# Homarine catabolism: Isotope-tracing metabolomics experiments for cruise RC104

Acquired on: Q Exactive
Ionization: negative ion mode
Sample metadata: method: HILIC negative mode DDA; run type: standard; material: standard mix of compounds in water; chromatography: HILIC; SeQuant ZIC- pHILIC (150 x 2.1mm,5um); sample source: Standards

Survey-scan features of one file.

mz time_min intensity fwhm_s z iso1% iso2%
156.942 6.66 1.4e4 29 - - -
91.039 6.66 1.1e4 13 - - -
160.948 6.68 1.7e4 8 - - -
160.014 6.68 9.8e3 18 - - -
212.116 6.70 1.1e4 8 - - -
68.013 6.72 4.4e4 23 - - -
138.066 6.72 3.6e4 8 - - -
61.036 6.72 2.7e4 21 - - -
108.019 6.72 2.3e4 7 - - -
149.060 6.72 1.4e4 9 - - -
94.029 6.72 1.0e4 24 - - -
133.051 6.74 4.0e4 10 - - -
136.027 6.74 2.4e4 28 - - -
173.082 6.74 1.3e4 8 - - -
94.992 6.74 1.1e4 19 - - -
219.013 6.74 9.8e3 9 - - -
77.968 6.74 9.7e3 9 - - -
220.008 6.76 2.8e4 20 - - -
172.986 6.76 1.8e4 24 - - -
154.946 6.76 1.7e4 30 - - -
180.957 6.76 1.3e4 30 - - -
293.052 6.81 3.0e4 14 - - -
134.022 6.81 1.4e4 9 - - -
119.034 6.81 9.8e3 13 - - -
197.005 6.83 4.2e4 24 - - -
125.899 6.83 2.2e4 69 - - -
158.016 6.83 1.8e4 30 - - -
369.061 6.85 4.3e4 14 - - -
329.042 6.85 3.0e4 28 - - -
235.953 6.85 1.8e4 22 - - -
350.027 6.87 4.7e4 25 - - -
164.071 6.89 4.4e4 23 - - -
283.012 6.89 3.6e4 19 - - -
212.873 6.91 5.9e4 37 - - -
211.280 6.91 5.8e4 16 - - -
212.131 6.91 5.4e4 19 - - -
175.010 6.91 3.0e4 24 - - -
476.025 6.91 2.1e4 15 - - -
134.035 6.93 6.3e4 10 - - -
121.051 6.93 6.0e4 14 - - -
150.066 6.93 5.2e4 7 - - -
148.051 6.93 4.8e4 15 - - -
130.040 6.93 4.6e4 12 - - -
133.051 6.93 4.3e4 14 - - -
171.067 6.93 4.1e4 14 - - -
147.067 6.93 3.8e4 7 - - -
144.056 6.93 3.8e4 5 - - -
138.066 6.93 3.7e4 32 - - -
159.067 6.93 3.3e4 13 - - -
186.078 6.93 3.1e4 7 - - -
137.035 6.93 2.7e4 32 - - -
175.062 6.93 2.6e4 10 - - -
211.067 6.93 2.1e4 9 - - -
115.039 6.93 1.3e4 11 - - -
211.912 6.95 5.9e4 14 - - -
65.013 6.95 5.9e4 23 - - -
136.051 6.95 5.7e4 11 - - -
111.055 6.95 5.4e4 10 - - -
123.055 6.95 5.1e4 5 - - -
79.956 6.95 4.5e4 10 - - -
68.013 6.95 4.4e4 11 - - -
110.035 6.95 4.1e4 15 - - -
65.997 6.95 4.1e4 9 - - -
108.055 6.95 2.7e4 5 - - -
93.008 6.95 2.6e4 10 - - -
134.071 6.95 2.5e4 12 - - -
96.008 6.95 2.1e4 70 - - -
97.039 6.98 2.8e4 29 - - -
61.009 6.98 2.0e4 16 - - -
61.004 6.98 2.0e4 62 - - -
216.076 6.98 1.3e4 18 - - -
212.019 6.99 3.8e4 8 - - -
199.170 6.99 2.9e4 27 - - -
61.005 6.99 1.9e4 20 - - -
125.990 7.01 4.8e4 24 - - -
107.024 7.01 3.5e4 32 - - -
146.097 7.01 3.1e4 29 - - -
212.026 7.01 2.4e4 66 - - -
212.122 7.01 2.1e4 37 - - -
77.968 7.01 1.2e4 11 - - -
454.044 7.04 3.0e4 12 - - -
61.036 7.04 2.9e4 20 - - -
228.070 7.04 2.5e4 47 - - -
473.283 7.04 2.2e4 18 - - -
61.003 7.04 2.0e4 49 - - -
106.980 7.05 6.5e4 21 - - -
210.059 7.05 4.9e4 50 - - -
79.956 7.08 5.7e4 11 - - -
212.017 7.08 4.2e4 29 - - -
298.956 7.08 3.8e4 20 - - -
122.975 7.08 3.8e4 25 - - -
212.124 7.08 2.6e4 10 - - -
148.112 7.10 6.7e4 51 - - -
146.972 7.10 6.5e4 24 - - -
80.010 7.10 5.9e4 249 - - -
61.025 7.10 2.9e4 32 - - -
215.082 7.10 2.1e4 67 - - -
204.963 7.10 1.8e4 14 - - -
211.280 7.12 5.3e4 17 - - -
61.036 7.14 4.8e4 32 - - -
211.787 7.14 1.7e4 22 - - -
117.091 7.14 1.6e4 38 - - -
194.905 7.14 1.5e4 46 - - -
87.007 7.14 1.4e4 34 - - -
440.084 7.14 1.4e4 12 - - -
138.019 7.16 3.7e4 12 - - -
144.957 7.18 3.3e4 20 - - -
164.970 7.18 2.7e4 20 - - -
186.965 7.18 2.4e4 20 - - -
93.016 7.18 2.0e4 129 - - -
135.035 7.18 1.2e4 11 - - -
170.996 7.20 1.9e4 134 - - -
177.077 7.20 1.3e4 12 - - -
120.056 7.23 5.9e4 8 - - -
130.040 7.23 3.7e4 9 - - -
163.062 7.23 3.4e4 9 - - -
157.051 7.23 3.3e4 22 - - -
171.067 7.23 2.7e4 8 - - -
119.024 7.23 1.0e4 9 - - -
136.051 7.25 4.8e4 9 - - -
111.055 7.25 3.7e4 14 - - -
65.997 7.25 3.0e4 16 - - -
76.987 7.25 2.9e4 11 - - -
113.034 7.25 2.6e4 46 - - -
159.067 7.25 2.6e4 12 - - -
116.958 7.25 2.0e4 12 - - -
93.008 7.25 1.9e4 13 - - -
127.050 7.25 1.6e4 7 - - -
149.060 7.25 1.0e4 12 - - -
125.899 7.27 2.3e4 29 - - -
134.071 7.27 2.0e4 13 - - -
104.927 7.27 1.6e4 66 - - -
112.039 7.27 1.2e4 33 - - -
171.102 7.27 1.2e4 36 - - -
124.000 7.30 1.3e4 46 - - -
132.867 7.32 2.6e4 10 - - -
212.238 7.32 2.3e4 9 - - -
238.128 7.32 1.4e4 62 - - -
202.072 7.32 1.4e4 42 - - -
204.912 7.32 1.3e4 12 - - -
134.864 7.32 1.3e4 29 - - -
117.055 7.32 1.1e4 14 - - -
123.019 7.34 1.3e4 23 - - -
265.157 7.34 9.8e3 9 - - -
162.959 7.36 3.7e4 15 - - -
136.990 7.36 2.7e4 16 - - -
189.078 7.36 1.6e4 10 - - -
144.066 7.36 1.0e4 24 - - -
107.933 7.38 1.2e4 30 - - -
212.132 7.40 3.4e4 28 - - -
105.045 7.42 6.6e4 22 - - -
135.030 7.42 4.1e4 7 - - -
254.065 7.42 2.0e4 25 - - -
63.991 7.42 1.5e4 30 - - -
173.082 7.42 1.4e4 12 - - -
119.060 7.42 1.3e4 13 - - -
377.081 7.42 1.2e4 17 - - -
108.038 7.42 1.1e4 10 - - -
131.035 7.44 4.8e4 8 - - -
188.939 7.44 2.6e4 31 - - -
66.008 7.44 1.9e4 16 - - -
198.078 7.44 1.4e4 7 - - -
132.019 7.44 1.1e4 16 - - -
110.024 7.44 1.0e4 27 - - -
212.027 7.47 1.9e4 9 - - -
228.932 7.47 1.9e4 28 - - -
61.115 7.47 1.6e4 12 - - -
215.993 7.47 1.6e4 205 - - -
194.939 7.47 1.1e4 24 - - -
121.051 7.49 5.3e4 8 - - -
118.040 7.49 4.9e4 13 - - -
150.066 7.49 4.8e4 9 - - -
162.066 7.49 2.9e4 7 - - -
144.056 7.49 2.6e4 8 - - -
150.028 7.49 2.1e4 8 - - -
146.071 7.49 2.0e4 15 - - -
177.077 7.49 1.8e4 9 - - -
164.046 7.49 1.5e4 12 - - -
354.066 7.49 1.4e4 20 - - -
212.876 7.49 1.3e4 12 - - -
276.046 7.49 1.3e4 16 - - -
172.010 7.51 2.2e4 16 - - -
137.986 7.51 1.5e4 17 - - -
336.068 7.51 1.2e4 7 - - -
170.081 7.51 1.2e4 12 - - -
149.060 7.51 1.0e4 34 - - -
94.029 7.51 1.0e4 12 - - -
116.927 7.53 6.7e4 67 - - -
314.086 7.53 2.9e4 35 - - -
61.003 7.53 1.4e4 29 - - -
105.935 7.55 3.0e4 36 - - -
83.013 7.57 2.9e4 26 - - -
111.038 7.57 1.5e4 22 - - -
170.043 7.57 1.2e4 20 - - -
61.002 7.57 1.2e4 20 - - -
332.084 7.57 1.0e4 9 - - -
171.027 7.57 9.9e3 11 - - -
355.099 7.60 4.3e4 22 - - -
121.028 7.62 3.4e4 21 - - -
212.238 7.62 1.9e4 9 - - -
